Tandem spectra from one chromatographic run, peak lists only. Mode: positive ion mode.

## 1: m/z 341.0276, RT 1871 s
267.9615=43 323.0192=301 323.0357=72 324.0223=1000 324.0865=115 324.2643=44 324.9864=116 325.9868=71

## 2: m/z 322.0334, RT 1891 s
251.0341=102 295.0239=137 304.0242=1000 322.0347=34

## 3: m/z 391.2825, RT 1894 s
119.9511=36 120.0236=42 128.8256=40 149.0233=429 167.0337=66 203.9566=44 215.8584=37 267.7461=41 278.0420=41 279.0285=119 279.1592=256 304.0181=52 306.9689=56 316.9767=63 319.9777=42 322.0307=34 326.6755=41 345.0090=51 346.9881=519 347.9721=1000 349.9743=562 350.9586=371 367.9854=280 368.9692=509 373.0813=112 374.0314=80 374.0594=35 386.9809=53

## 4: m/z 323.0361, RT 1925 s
223.0391=76 251.0340=593 295.0238=777 304.0242=1000 305.0276=233

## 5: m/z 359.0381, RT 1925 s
101.0578=38 119.9509=66 120.0236=44 201.0660=64 216.0432=38 231.0845=36 245.1859=78 246.9584=38 252.8284=41 268.9954=74 278.8856=69 279.9843=127 280.9686=102 316.8000=60 317.7997=184 323.0207=39 323.0379=61 324.0214=146 329.0235=43 335.8110=140 336.8105=93 340.2590=60 341.0488=1000 341.0735=59 341.2438=97 342.0330=335 349.9538=63 350.0220=41

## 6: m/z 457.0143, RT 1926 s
323.0184=265 341.0292=1000 359.0398=361 384.8795=40 386.0602=30 394.9710=63 395.0088=470 396.0108=72 402.8914=39 411.1190=191 412.0664=40 412.1031=233 413.0195=199 414.0215=31 433.7280=36 438.1671=33 438.3419=134 438.9612=39 438.9983=150 439.1497=102 440.1357=65 457.0085=119

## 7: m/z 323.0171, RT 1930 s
223.0392=69 251.0342=568 295.0240=760 304.0244=1000 305.0278=222 323.0189=865

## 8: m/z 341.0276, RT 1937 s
267.9616=70 295.9933=44 297.1905=33 323.0191=488 324.0222=1000 324.0861=151 324.9865=323 325.9863=178

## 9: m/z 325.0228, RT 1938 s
224.0426=73 251.0342=89 252.0375=719 295.0240=58 296.0274=1000 306.0300=140 325.0243=861

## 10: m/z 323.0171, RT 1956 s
223.0394=60 251.0343=490 295.0241=614 305.0281=192 323.0192=1000

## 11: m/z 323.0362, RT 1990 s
223.0391=68 251.0341=584 295.0239=774 304.0242=1000 305.0277=227

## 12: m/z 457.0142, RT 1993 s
304.0253=33 323.0187=250 341.0294=1000 359.0400=364 386.0623=31 394.9722=42 395.0087=421 396.0122=46 402.8905=30 411.1189=175 412.0671=46 412.1031=199 413.0198=171 438.3422=146 438.9977=133 439.1496=75 440.1346=66 457.0094=119

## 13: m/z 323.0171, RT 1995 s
223.0392=64 251.0341=541 295.0239=724 304.0243=1000 305.0278=207 323.0189=971

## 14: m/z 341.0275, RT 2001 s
267.9617=52 295.9922=31 323.0191=317 323.0367=66 324.0223=1000 324.0864=160 324.9866=94 325.9868=64

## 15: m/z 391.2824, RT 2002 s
119.9508=44 149.0234=217 159.1793=39 212.8199=39 278.0458=64 279.0289=73 279.1593=131 301.0513=40 311.9246=39 318.9923=57 327.6878=40 346.9881=549 347.9724=1000 348.0121=45 349.9748=551 350.9588=393 355.4162=41 365.9840=47 366.0238=42 367.9857=270 368.2884=47 368.9691=555 372.8040=53 373.0813=208 374.0295=65 382.9518=49 385.9960=75 386.9795=90

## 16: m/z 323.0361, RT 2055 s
223.0391=65 251.0341=573 295.0239=770 304.0243=1000 305.0277=230

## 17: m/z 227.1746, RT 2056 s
100.1117=36 119.9507=41 164.1456=106 210.1682=1000

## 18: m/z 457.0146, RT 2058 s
323.0188=255 341.0294=1000 343.3069=72 359.0401=350 386.0620=37 395.0088=437 396.0129=39 411.1187=73 412.0673=31 412.1033=219 413.0196=174 438.3423=241 438.9983=119 439.1507=46 439.3264=45 440.1352=88 457.0089=107

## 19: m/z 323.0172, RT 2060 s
223.0391=64 251.0341=538 295.0239=691 304.0243=1000 305.0277=221 323.0188=666

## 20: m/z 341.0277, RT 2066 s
267.9616=99 295.9928=36 323.0189=593 323.0364=98 323.2522=78 324.0221=1000 324.0863=254 324.9864=265 325.9865=201 333.2708=33

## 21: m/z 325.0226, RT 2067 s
224.0427=74 251.0344=102 252.0376=723 295.0242=57 296.0276=1000 306.0302=143 325.0246=775

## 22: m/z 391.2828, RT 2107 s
119.9516=44 120.0235=64 149.0235=586 167.0339=127 182.9242=36 198.0783=47 278.0455=66 279.0295=132 279.1592=271 306.9703=46 316.9773=89 346.9880=577 347.9724=1000 349.9749=651 350.9591=503 364.0452=39 365.0010=56 366.0244=52 367.9859=413 368.9697=571 369.2997=125 373.0189=41 373.0448=50 373.0820=178 374.0287=87 374.0653=41 385.9972=50 386.9819=89

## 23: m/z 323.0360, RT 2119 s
223.0393=77 251.0342=622 295.0240=793 304.0244=1000 305.0279=242

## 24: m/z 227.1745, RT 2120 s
100.1119=33 108.0237=32 119.9511=97 120.0236=36 164.1453=147 169.9294=57 185.0461=39 200.8743=30 205.1299=33 210.1682=1000

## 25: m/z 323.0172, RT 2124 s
223.0393=64 251.0341=530 295.0240=678 304.0244=1000 305.0278=221 323.0190=910

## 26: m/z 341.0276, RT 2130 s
267.9612=77 295.9926=57 323.0188=531 324.0220=1000 324.0863=230 324.9864=280 325.9862=159 333.2697=49

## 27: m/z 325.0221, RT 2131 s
224.0426=75 251.0343=95 252.0375=711 295.0240=62 296.0274=1000 306.0301=149 325.0244=800

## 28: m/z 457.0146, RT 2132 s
323.0189=270 341.0293=1000 359.0399=391 386.0642=37 395.0089=542 411.1172=39 412.1027=177 413.0197=232 433.7277=33 438.3425=311 438.9981=199 439.0581=30 439.1499=64 440.1337=75 457.0090=148

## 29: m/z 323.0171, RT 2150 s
223.0395=61 251.0344=475 295.0243=604 305.0282=196 323.0193=1000

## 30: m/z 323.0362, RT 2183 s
223.0391=62 251.0340=569 295.0238=741 304.0242=1000 305.0277=233

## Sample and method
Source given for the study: environmental samples
Mass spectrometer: LTQ Orbitrap Velos Pro
Material: stream water
Microcosm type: biotic
Time: day 21
Treatment: DBNPA biocide
Health: hydraulic fracturing impacted
Setting: Laurel stream
Study: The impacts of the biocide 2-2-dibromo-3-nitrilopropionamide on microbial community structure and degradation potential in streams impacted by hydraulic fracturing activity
